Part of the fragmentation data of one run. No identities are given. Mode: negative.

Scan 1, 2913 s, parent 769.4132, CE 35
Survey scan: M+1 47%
(347.2935 74) (639.5666 12) (724.5567 41) (725.5266 35) (737.7386 15) (738.5850 15) (739.5375 23) (750.4601 81) (751.4282 100) (759.6724 15)

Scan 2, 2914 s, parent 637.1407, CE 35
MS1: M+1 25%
(223.0146 59) (265.1207 23) (291.1412 27) (308.9977 15) (413.0469 29) (438.8950 61) (577.0128 97) (593.5506 100) (618.3389 28) (619.2778 37)

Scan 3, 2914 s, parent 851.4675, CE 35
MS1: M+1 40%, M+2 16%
(429.4066 67) (627.2574 11) (806.5259 48) (807.4907 34) (819.8221 17) (820.6728 13) (821.5217 17) (828.6450 10) (832.4717 76) (833.4586 100)

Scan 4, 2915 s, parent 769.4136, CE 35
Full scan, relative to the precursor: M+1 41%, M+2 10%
(347.2734 100) (721.3735 10) (724.6527 11) (725.5090 31) (733.4326 12) (738.5716 11) (739.4796 18) (750.7497 20) (751.4304 92) (752.5218 15)

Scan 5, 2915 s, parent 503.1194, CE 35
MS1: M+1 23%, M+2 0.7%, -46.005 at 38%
(253.1074 40) (254.1254 35) (357.4008 3) (387.2631 5) (388.3701 12) (457.1614 22) (458.1821 100) (459.2682 6) (460.3212 6) (485.3551 4)

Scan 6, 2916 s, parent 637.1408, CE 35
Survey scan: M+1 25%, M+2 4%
(223.0349 58) (264.9896 31) (291.0676 25) (413.0370 45) (438.9756 59) (577.0887 100) (592.4457 17) (593.4982 91) (618.3148 60) (619.3289 50)

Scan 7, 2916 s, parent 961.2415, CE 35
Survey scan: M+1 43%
(844.1494 8) (916.4496 31) (917.5419 24) (925.5790 9) (929.9446 16) (930.6362 10) (931.6752 11) (938.8594 10) (942.4709 100) (943.4104 89)

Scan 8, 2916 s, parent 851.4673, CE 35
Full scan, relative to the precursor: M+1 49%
(429.4230 90) (806.4063 37) (807.4822 42) (819.4982 14) (820.5616 15) (821.6024 12) (832.3848 62) (833.3247 100) (834.4847 9) (841.8660 13)

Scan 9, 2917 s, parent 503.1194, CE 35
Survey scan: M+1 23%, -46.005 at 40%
(253.0503 34) (254.1359 40) (457.3353 24) (458.2085 100) (459.3467 2)

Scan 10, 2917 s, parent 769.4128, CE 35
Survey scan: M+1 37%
(347.2701 65) (639.6072 14) (653.4988 17) (724.4222 37) (725.4670 45) (737.7163 11) (738.5451 20) (739.5056 18) (750.4097 96) (751.4129 100)

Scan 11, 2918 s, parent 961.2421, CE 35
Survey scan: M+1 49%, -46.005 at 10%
(880.1804 8) (899.4341 6) (916.5432 21) (917.6360 18) (924.6245 7) (929.7880 16) (930.6476 13) (938.6404 14) (942.4251 100) (943.3394 75)

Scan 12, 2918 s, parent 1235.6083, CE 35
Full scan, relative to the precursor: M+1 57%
(751.5656 27) (819.5516 19) (865.5720 42) (891.3793 19) (909.5685 74) (1027.5767 99) (1089.5269 28) (1173.6077 93) (1216.6748 36) (1217.5602 100)

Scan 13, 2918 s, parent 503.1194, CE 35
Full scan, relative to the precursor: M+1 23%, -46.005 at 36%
(253.0522 78) (254.0861 31) (457.2253 100) (458.1791 79)

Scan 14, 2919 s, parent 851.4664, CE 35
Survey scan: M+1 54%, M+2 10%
(429.2992 77) (789.4923 14) (806.4903 55) (807.5384 62) (817.2859 10) (820.5637 19) (821.5937 17) (829.0513 21) (832.5562 83) (833.4450 100)

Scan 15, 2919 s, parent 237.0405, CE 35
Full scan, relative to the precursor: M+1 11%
(114.9435 4) (120.9058 100)

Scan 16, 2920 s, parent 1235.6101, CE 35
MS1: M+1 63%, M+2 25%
(819.4573 22) (865.5785 53) (891.4182 21) (909.6063 73) (1027.5403 67) (1089.6780 28) (1173.5111 100) (1203.8862 30) (1216.5673 22) (1217.3721 82)

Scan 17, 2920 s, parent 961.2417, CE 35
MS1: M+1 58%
(899.5538 8) (916.4459 30) (917.4697 23) (929.5926 13) (930.4936 16) (931.4964 8) (936.9022 5) (938.7293 17) (942.4661 100) (943.3975 73)

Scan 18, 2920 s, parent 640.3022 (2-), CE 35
(525.3098 19) (595.4561 16) (596.4564 21) (609.6450 12) (610.4686 22) (617.4049 17) (618.4060 14) (621.4663 19) (622.3755 100) (631.1229 42)

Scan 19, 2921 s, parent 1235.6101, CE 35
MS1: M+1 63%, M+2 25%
(751.5790 26) (865.4662 39) (909.4641 77) (910.6027 33) (1027.5376 63) (1028.5068 25) (1173.5734 86) (1174.6136 54) (1217.5613 100) (1218.5410 34)

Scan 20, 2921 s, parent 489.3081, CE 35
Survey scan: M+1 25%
(164.0028 21) (228.1407 11) (242.1814 100) (263.1859 11) (328.2598 5) (341.1724 5) (372.1052 6) (376.3796 3) (445.3674 33) (471.3149 4)

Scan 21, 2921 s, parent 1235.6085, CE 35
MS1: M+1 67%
(751.4946 28) (865.5580 39) (891.4390 21) (909.6338 100) (1027.5547 95) (1089.5525 16) (1173.5953 94) (1213.0839 18) (1216.7870 28) (1217.5620 96)

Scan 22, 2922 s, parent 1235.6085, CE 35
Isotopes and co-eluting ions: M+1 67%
(865.5546 52) (891.4138 19) (909.5134 81) (910.5621 29) (1027.5635 60) (1028.5620 22) (1173.5323 100) (1174.4944 31) (1217.5266 83) (1218.5883 48)

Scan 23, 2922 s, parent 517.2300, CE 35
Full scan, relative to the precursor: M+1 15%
(214.0773 3) (241.1302 32) (242.1475 6) (275.1140 26) (386.2802 6) (388.2828 3) (417.1799 8) (455.3835 5) (486.3135 3) (499.2551 100)

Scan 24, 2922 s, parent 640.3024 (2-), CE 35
(465.3454 5) (522.2241 5) (578.3990 5) (596.3837 15) (610.3746 21) (617.4388 100) (622.4052 36) (631.2916 6) (631.9492 7) (1073.8181 6)

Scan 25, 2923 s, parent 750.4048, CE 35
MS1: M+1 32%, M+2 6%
(323.3362 2) (424.3671 22) (425.4070 11) (496.4627 3) (540.4451 9) (634.6341 74) (635.4912 100) (706.4676 9) (732.3946 5)

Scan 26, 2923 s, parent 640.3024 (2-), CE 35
(323.4424 32) (525.5386 37) (595.4659 99) (596.3726 74) (610.2654 64) (617.5556 49) (621.5913 77) (622.5474 100) (630.9383 67) (631.7069 35)

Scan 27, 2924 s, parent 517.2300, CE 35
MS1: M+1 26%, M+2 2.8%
(197.1608 3) (214.1372 3) (241.1038 32) (242.2230 8) (275.1888 26) (386.1826 5) (388.3250 3) (417.3203 4) (455.3438 4) (499.2869 100)

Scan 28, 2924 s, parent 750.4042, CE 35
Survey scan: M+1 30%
(424.3898 16) (425.4034 10) (540.4028 8) (634.4614 54) (635.4934 100) (706.5355 10) (732.3292 5)

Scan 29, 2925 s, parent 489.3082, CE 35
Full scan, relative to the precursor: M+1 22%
(164.1014 25) (228.0839 39) (242.1025 100) (263.1732 9) (277.2778 6) (285.1492 13) (341.3394 7) (372.1982 8) (445.4599 46) (471.3253 6)

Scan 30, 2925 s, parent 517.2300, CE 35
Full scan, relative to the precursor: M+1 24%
(214.1414 3) (241.1191 32) (242.1398 8) (275.1047 26) (370.0638 2) (386.1816 3) (417.2872 2) (455.4128 5) (499.2769 100)

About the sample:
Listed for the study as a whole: food metagenome, blank sample
Acquired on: LTQ-FT (Thermo Fisher Scientific)
Sample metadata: food: Natto; organism: food metagenome
Dataset: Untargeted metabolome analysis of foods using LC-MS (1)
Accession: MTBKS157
